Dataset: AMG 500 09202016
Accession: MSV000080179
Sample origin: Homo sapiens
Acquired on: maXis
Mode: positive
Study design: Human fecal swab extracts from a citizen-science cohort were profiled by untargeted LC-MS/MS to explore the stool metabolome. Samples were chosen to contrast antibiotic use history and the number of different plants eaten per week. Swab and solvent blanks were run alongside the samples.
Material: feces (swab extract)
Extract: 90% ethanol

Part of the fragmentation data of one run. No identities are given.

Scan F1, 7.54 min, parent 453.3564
{"data": [[453.3568,999],[98.9835,214],[145.1032,66],[217.2005,61],[126.1434,51],[149.1344,51],[80.9726,47],[250.2300,47],[235.2090,44],[199.1549,41],[159.1201,39],[182.0918,39],[367.3236,39],[189.1678,38],[83.0839,36],[243.1383,35],[100.9912,34],[97.0958,33],[393.2023,33],[109.1015,32],[163.1154,32],[309.1039,30],[437.3778,30],[451.4257,30],[451.3248,29],[373.3274,28],[144.8887,27],[438.4232,27]]}

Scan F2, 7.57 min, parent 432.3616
{"data": [[98.9846,999],[191.1067,136],[116.9953,100]]}

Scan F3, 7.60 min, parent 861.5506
{"data": [[163.1122,999],[471.2394,580],[527.3000,561],[415.1762,485],[581.2400,326],[637.3047,300],[429.3732,269],[219.1757,200],[528.3047,196],[149.0609,190],[582.2448,168],[472.2405,166],[147.0822,145],[857.6899,140],[619.2851,136],[311.2981,135],[693.3611,123],[164.1140,121],[731.4156,112],[675.3505,112],[365.1928,107],[159.0812,104],[638.2979,104],[323.1852,91],[309.2814,87],[205.1229,82],[431.3465,82],[416.1760,73]]}

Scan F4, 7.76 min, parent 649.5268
{"data": [[367.3590,999],[509.4593,233],[264.2701,212],[283.2637,168],[368.3642,158],[632.6379,127],[121.1023,87],[133.0874,83],[647.4662,59],[137.0441,53],[510.4445,51],[282.2796,50],[219.2092,49],[253.2815,44],[89.0607,43],[171.1394,42],[95.0911,40],[225.1546,40],[242.9770,40],[366.6996,40],[646.4598,40]]}

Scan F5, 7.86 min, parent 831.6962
{"data": [[311.2954,999],[283.2639,996],[312.2982,208],[284.2672,152],[829.6088,75]]}

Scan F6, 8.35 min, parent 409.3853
{"data": [[409.3809,999],[98.9848,421],[81.0709,415],[119.0865,408],[95.0858,340],[93.0724,304],[145.1024,284],[137.1310,261],[175.1478,235],[131.0869,232],[163.1498,232],[201.1695,229],[147.1147,219],[407.3423,219],[159.1181,215],[123.1176,202],[214.1703,202],[327.3023,193],[188.0795,186],[189.1616,183],[257.2256,176],[199.1698,170],[213.1648,166],[377.2860,166],[389.3549,166],[172.1260,160],[301.2809,157],[146.1075,144]]}

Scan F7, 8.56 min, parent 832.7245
{"data": [[832.7236,999],[311.2946,239],[283.2635,150],[309.2798,69],[312.2978,54],[395.3301,47],[284.2709,44],[828.6241,28],[313.3036,24],[396.3279,22],[310.2797,21],[175.1341,15],[203.1323,13],[133.1035,13],[199.1299,11],[285.2708,10]]}

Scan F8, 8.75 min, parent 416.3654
{"data": [[416.3650,999],[151.0756,825],[150.0685,133],[191.1068,124],[152.0806,91],[177.0911,84],[123.0811,56],[205.1218,44]]}

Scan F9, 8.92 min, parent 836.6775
{"data": [[283.2640,999],[255.2319,854],[836.6821,611],[399.3624,500],[311.2938,422],[227.2004,384],[98.9846,336],[256.2371,194],[284.2666,178],[435.3585,116],[400.3656,108],[267.1705,76],[228.2039,76],[312.2996,75],[109.0657,72],[436.3667,47],[97.0663,43],[257.2361,42]]}

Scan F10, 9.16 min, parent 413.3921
{"data": [[413.3921,999],[109.0689,232],[97.0686,196],[123.0850,45],[395.3793,27],[81.0736,23],[411.3857,20],[163.1168,13],[255.2163,13],[79.0569,12],[83.0513,12],[85.1040,12],[111.1198,11],[95.0902,10],[177.1337,10],[97.1041,10],[159.1238,9]]}

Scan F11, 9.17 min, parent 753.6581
{"data": [[753.6599,999],[255.2550,29],[283.2900,27],[284.3006,15],[751.6843,13],[750.7125,9],[256.2633,9],[277.1110,7],[498.4065,7],[589.9327,7],[199.1088,6],[749.7091,6],[169.2088,5],[448.5038,5],[750.2095,5]]}

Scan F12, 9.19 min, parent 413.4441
{"data": [[413.4437,999],[109.0824,351],[97.0806,286],[123.0997,66],[395.4302,37],[95.1000,28],[83.0630,23],[79.0675,22],[81.0841,20],[109.1184,19],[135.1386,17],[159.1424,17],[110.0860,15],[85.1151,15],[133.1221,15]]}

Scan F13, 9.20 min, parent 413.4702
{"data": [[413.4700,999],[109.0895,243],[97.0868,209],[123.1079,42],[395.4558,39],[81.0884,20],[95.1071,17],[83.0680,16],[98.0908,15],[110.0931,13],[109.1256,11],[133.1319,11],[159.1529,10],[79.0726,10],[163.1480,10]]}

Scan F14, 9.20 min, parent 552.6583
{"data": [[534.6420,999],[552.6563,462],[296.3615,285],[535.6518,280],[268.3237,216],[536.6578,173],[264.3267,157],[256.3201,150],[284.3561,145],[81.0906,123],[159.1517,118],[278.3453,102],[109.1243,101],[311.3654,100],[189.2030,98],[119.1117,87],[123.1449,79],[95.1082,78],[93.0911,72],[550.7489,67],[171.1548,65],[137.1648,62],[117.0951,60],[207.2147,58],[107.1122,57],[145.1366,56],[279.3459,56],[302.3721,55]]}

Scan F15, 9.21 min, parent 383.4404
{"data": [[383.4394,999],[187.1701,519],[173.1523,120],[185.1530,94],[213.1944,82],[171.1338,65],[157.1159,47],[174.1550,45],[145.1225,44],[172.1445,37],[129.0809,35],[214.2015,35],[186.1641,33],[368.4147,27],[211.1687,24],[381.4042,22]]}

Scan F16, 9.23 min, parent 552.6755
{"data": [[534.6605,999],[552.6743,579],[535.6542,457],[536.6743,442],[550.7706,241],[296.3705,175],[109.1304,139],[145.1352,122],[550.5931,112],[159.1561,105],[197.1792,103],[537.6650,103],[187.1935,98],[121.1319,95],[240.2071,93],[406.4183,93],[183.1574,91],[314.3868,91],[143.1234,89],[157.1376,88],[517.6819,88],[518.6633,88],[550.5574,88],[105.0963,84],[205.2117,84],[95.1073,77],[473.4931,77],[264.3294,74]]}

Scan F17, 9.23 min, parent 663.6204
{"data": [[663.6198,999],[607.5434,921],[439.3176,815],[495.3918,767],[383.2356,567],[327.1587,546],[251.1102,357],[608.5473,348],[551.4645,326],[496.3971,310],[440.3227,221],[552.4701,155],[384.2383,132],[307.1972,94],[660.6339,93],[609.5593,91],[328.1651,81],[252.1156,75],[132.1253,67],[147.1536,60],[607.4515,58],[239.2014,49],[147.0456,48],[369.4433,46],[523.6036,44],[260.3057,40],[297.3512,40],[148.1582,39]]}

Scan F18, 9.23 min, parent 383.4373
{"data": [[383.4370,999],[187.1711,494],[186.1611,150],[173.1517,128],[188.1772,81],[199.1723,55],[130.0991,44],[172.1426,33],[160.1519,32],[213.1884,32],[370.4267,32],[200.1784,29],[214.1959,27],[203.2216,23],[144.1150,22],[193.1304,22],[361.0025,22],[341.3719,21],[363.7300,21],[368.4030,21],[102.1186,21],[173.0811,21],[185.1609,21]]}

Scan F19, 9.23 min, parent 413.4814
{"data": [[413.4813,999],[109.0923,327],[97.0894,272],[123.1117,65],[395.4668,40],[81.0908,26],[83.0701,24],[95.1094,21],[110.0966,19],[159.1573,18],[173.1768,17],[133.1365,17],[135.1508,17],[79.0745,16],[109.1289,15],[145.1373,15],[121.1321,15],[163.1532,13]]}

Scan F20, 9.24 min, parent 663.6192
{"data": [[607.5413,999],[663.6172,961],[439.3125,788],[495.3894,727],[327.1602,526],[383.2346,502],[551.4684,354],[608.5461,317],[440.3123,224],[496.3938,192],[251.1107,126],[384.2408,117],[307.1898,92],[609.5549,89],[147.1555,81],[497.3944,76],[328.1628,74],[552.4678,52],[233.0997,45],[441.3177,44],[252.1059,42]]}

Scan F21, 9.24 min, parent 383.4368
{"data": [[383.4372,999],[187.1694,522],[186.1612,143],[188.1741,108],[173.1511,78],[172.1400,71],[185.1559,65],[199.1753,58],[200.1826,50],[368.4112,49],[171.1379,38],[213.1880,38],[161.1445,32],[174.1548,32],[214.1955,24],[313.2589,23]]}

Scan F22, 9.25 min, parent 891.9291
{"data": [[283.3337,999],[284.3383,168],[255.2955,141],[311.3735,120]]}

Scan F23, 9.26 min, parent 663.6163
{"data": [[663.6169,999],[607.5388,948],[439.3123,460],[495.3872,405],[551.4635,345],[608.5473,270],[327.1595,259],[383.2347,250],[496.3922,151],[251.1090,134],[440.3150,100],[552.4684,90],[609.5473,72],[384.2371,56],[328.1610,52],[147.1533,51],[307.1874,40]]}

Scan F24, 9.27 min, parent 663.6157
{"data": [[663.6138,999],[607.5392,839],[439.3105,475],[495.3872,414],[551.4608,353],[608.5434,331],[327.1577,260],[383.2324,248],[251.1080,160],[496.3892,124],[440.3130,103],[552.4636,90],[384.2373,85],[609.5443,69],[328.1616,48]]}

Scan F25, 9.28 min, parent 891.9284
{"data": [[283.3328,999],[255.2939,294],[311.3703,197],[284.3368,183],[312.3754,50]]}

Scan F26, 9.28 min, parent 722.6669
{"data": [[663.6133,999],[495.3868,653],[664.6183,471],[439.3113,279],[327.1583,250],[607.5374,235],[496.3914,153],[551.4744,134],[440.3137,123],[383.2349,113],[608.5372,101],[251.1109,89],[665.6188,75],[311.3708,56],[497.3921,51]]}

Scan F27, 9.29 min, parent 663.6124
{"data": [[607.5380,999],[663.6138,956],[439.3107,925],[495.3861,871],[383.2319,546],[327.1570,511],[608.5375,311],[496.3889,304],[551.4611,271],[251.1080,185],[440.3177,130],[552.4669,127],[328.1595,96],[609.5490,93],[307.1818,67],[147.1530,62],[384.2325,62]]}

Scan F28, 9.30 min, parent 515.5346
{"data": [[143.0502,999],[89.0271,302],[329.2926,147],[115.0519,94],[177.0096,90],[144.0538,82],[145.0448,70],[512.6052,54],[161.0527,49],[347.2995,44],[246.1721,43]]}

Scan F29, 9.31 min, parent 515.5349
{"data": [[143.0501,999],[329.2927,222],[89.0268,188],[161.0657,105],[115.0510,86],[144.0506,65]]}

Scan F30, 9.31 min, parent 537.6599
{"data": [[282.3466,999],[299.3749,651],[537.6664,293],[121.1299,219],[283.3509,188],[95.1095,161],[133.1308,134],[105.0955,117],[81.0893,99],[177.2070,99],[135.1508,98],[119.1153,80],[123.1483,80],[183.1578,73],[284.3563,69],[195.1635,64],[267.2729,64],[187.1924,62],[120.1193,60],[169.1432,56],[302.3705,54],[193.1528,53],[157.1406,52],[211.1951,52],[149.1685,49],[147.1529,48],[535.5508,48],[146.1390,47]]}
